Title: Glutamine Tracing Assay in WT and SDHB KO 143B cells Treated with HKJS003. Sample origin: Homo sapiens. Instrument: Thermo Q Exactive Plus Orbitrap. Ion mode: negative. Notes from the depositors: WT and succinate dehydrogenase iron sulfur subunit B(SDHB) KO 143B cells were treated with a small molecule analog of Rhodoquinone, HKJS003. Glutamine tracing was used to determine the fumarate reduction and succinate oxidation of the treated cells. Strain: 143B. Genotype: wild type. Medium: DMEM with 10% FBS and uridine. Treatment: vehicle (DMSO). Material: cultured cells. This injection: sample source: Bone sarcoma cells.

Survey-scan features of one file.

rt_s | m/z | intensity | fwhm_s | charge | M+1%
662 | 177.022 | 1.0e6 | 13 | - | -
662 | 129.018 | 8.9e5 | 14 | 1 | 18
662 | 115.021 | 7.4e5 | 17 | - | -
664 | 106.040 | 1.3e7 | 14 | - | -
664 | 191.019 | 9.8e6 | 29 | 1 | 17
664 | 195.033 | 8.0e6 | 25 | - | -
664 | 194.029 | 2.8e6 | 33 | - | -
664 | 196.036 | 2.3e6 | 36 | - | -
664 | 178.025 | 6.3e5 | 13 | - | -
667 | 107.035 | 7.5e6 | 16 | - | -
667 | 109.040 | 4.4e6 | 16 | 1 | 6
667 | 145.051 | 3.6e6 | 13 | 1 | 8
667 | 83.024 | 3.4e6 | 13 | 1 | 4
667 | 131.035 | 2.5e6 | 13 | 1 | 5
667 | 122.035 | 2.1e6 | 14 | 1 | 6
667 | 148.051 | 2.0e6 | 14 | 1 | 8
667 | 136.051 | 1.7e6 | 9 | 1 | 6
667 | 134.035 | 1.7e6 | 13 | 1 | 6
667 | 92.024 | 1.6e6 | 13 | - | -
667 | 163.062 | 1.5e6 | 13 | 1 | 7
667 | 157.051 | 1.5e6 | 16 | 1 | 8
667 | 121.051 | 1.4e6 | 17 | - | -
667 | 82.029 | 1.4e6 | 13 | - | -
667 | 107.024 | 1.2e6 | 13 | - | -
667 | 159.067 | 1.2e6 | 17 | - | -
667 | 175.062 | 1.0e6 | 13 | 1 | 9
667 | 108.019 | 1.0e6 | 12 | - | -
667 | 124.051 | 1.0e6 | 13 | - | -
667 | 150.066 | 9.6e5 | 16 | - | -
667 | 186.078 | 9.0e5 | 16 | 1 | 11
667 | 93.008 | 9.0e5 | 13 | - | -
667 | 123.055 | 8.9e5 | 151 | - | -
667 | 147.067 | 8.7e5 | 14 | - | -
667 | 82.040 | 8.3e5 | 120 | - | -
667 | 121.040 | 8.3e5 | 14 | - | -
667 | 162.066 | 8.1e5 | 14 | - | -
667 | 110.035 | 7.8e5 | 13 | - | -
667 | 95.024 | 7.5e5 | 14 | - | -
667 | 149.046 | 7.3e5 | 14 | - | -
667 | 189.078 | 7.0e5 | 20 | 1 | 11
667 | 125.035 | 6.9e5 | 13 | - | -
667 | 187.062 | 6.6e5 | 14 | - | -
667 | 99.019 | 6.3e5 | 12 | - | -
667 | 202.073 | 6.1e5 | 16 | - | -
667 | 177.077 | 6.1e5 | 13 | - | -
667 | 160.051 | 6.0e5 | 19 | - | -
667 | 137.035 | 6.0e5 | 16 | - | -
667 | 161.046 | 6.0e5 | 13 | - | -
667 | 146.035 | 5.8e5 | 14 | - | -
667 | 119.024 | 5.7e5 | 17 | - | -
667 | 173.046 | 5.4e5 | 17 | - | -
667 | 94.003 | 5.2e5 | 9 | - | -
667 | 173.082 | 5.1e5 | 16 | - | -
668 | 91.029 | 1.9e6 | 46 | 1 | 5
668 | 90.008 | 1.1e6 | 13 | - | -
668 | 172.062 | 7.4e5 | 16 | - | -
668 | 144.056 | 5.9e5 | 19 | - | -
670 | 338.989 | 2.9e6 | 20 | - | -
671 | 136.051 | 1.2e6 | 7 | - | -
680 | 106.040 | 1.4e7 | 7 | - | -
684 | 136.051 | 1.2e6 | 7 | - | -
690 | 136.051 | 1.2e6 | 7 | - | -
693 | 157.123 | 5.3e6 | 61 | - | -
701 | 136.051 | 1.2e6 | 10 | - | -
706 | 122.035 | 1.3e6 | 12 | - | -
712 | 579.028 | 1.0e6 | 10 | 1 | 18
727 | 272.884 | 8.0e5 | 81 | - | -
730 | 106.040 | 1.3e7 | 43 | - | -
730 | 136.051 | 1.2e6 | 23 | - | -
739 | 136.051 | 1.2e6 | 9 | 1 | 7
745 | 145.097 | 1.7e6 | 19 | 1 | 6
749 | 136.051 | 1.1e6 | 7 | - | -
751 | 320.063 | 3.1e6 | 10 | 1 | 11
752 | 302.052 | 1.3e6 | 10 | 1 | 12
758 | 136.051 | 1.5e6 | 13 | 1 | 6
762 | 157.122 | 5.4e6 | 62 | - | -
763 | 153.066 | 5.6e5 | 26 | - | -
765 | 122.035 | 1.9e6 | 45 | - | -
776 | 173.104 | 2.8e6 | 22 | 1 | 7
776 | 136.050 | 1.1e6 | 6 | - | -
776 | 131.081 | 5.2e5 | 19 | - | -
779 | 157.122 | 5.4e6 | 9 | - | -
786 | 136.051 | 1.4e6 | 9 | 1 | 6
804 | 129.091 | 1.7e6 | 275 | - | -
807 | 106.040 | 1.2e7 | 19 | - | -
807 | 136.051 | 1.2e6 | 22 | - | -
815 | 136.050 | 7.1e5 | 6 | - | -
825 | 106.040 | 1.2e7 | 4 | - | -
825 | 107.035 | 5.1e6 | 14 | - | -
825 | 122.035 | 1.7e6 | 9 | 1 | 5
825 | 136.051 | 1.3e6 | 9 | 1 | 6
825 | 124.051 | 7.3e5 | 9 | - | -
831 | 157.122 | 5.6e6 | 91 | - | -
831 | 115.075 | 1.5e6 | 290 | - | -
831 | 90.008 | 7.8e5 | 13 | - | -
834 | 136.051 | 8.8e5 | 9 | - | -
879 | 157.122 | 5.0e6 | 6 | - | -
886 | 96.968 | 8.5e5 | 16 | - | -
902 | 136.051 | 6.7e5 | 13 | - | -
905 | 129.091 | 1.6e6 | 91 | - | -
906 | 106.040 | 5.5e6 | 14 | - | -
906 | 157.123 | 5.3e6 | 38 | - | -
906 | 107.035 | 2.3e6 | 13 | - | -
906 | 145.051 | 9.2e5 | 13 | - | -
906 | 122.035 | 9.0e5 | 13 | - | -
906 | 131.035 | 7.1e5 | 10 | - | -
925 | 131.035 | 5.2e5 | 19 | - | -
944 | 157.123 | 5.4e6 | 30 | - | -
944 | 107.035 | 4.0e6 | 7 | 1 | 5
944 | 145.051 | 1.7e6 | 6 | 1 | 8
944 | 122.035 | 1.4e6 | 6 | - | -
944 | 131.035 | 1.4e6 | 6 | - | -
944 | 136.051 | 1.0e6 | 7 | - | -
944 | 121.051 | 8.0e5 | 7 | - | -
944 | 107.024 | 7.4e5 | 7 | - | -
944 | 159.067 | 7.1e5 | 6 | - | -
944 | 90.008 | 6.7e5 | 6 | - | -
944 | 175.062 | 6.4e5 | 7 | - | -
944 | 108.019 | 6.2e5 | 7 | - | -
944 | 93.008 | 6.1e5 | 6 | - | -
947 | 143.070 | 9.4e5 | 458 | - | -
952 | 157.123 | 5.3e6 | 14 | - | -
968 | 131.035 | 9.0e5 | 20 | - | -
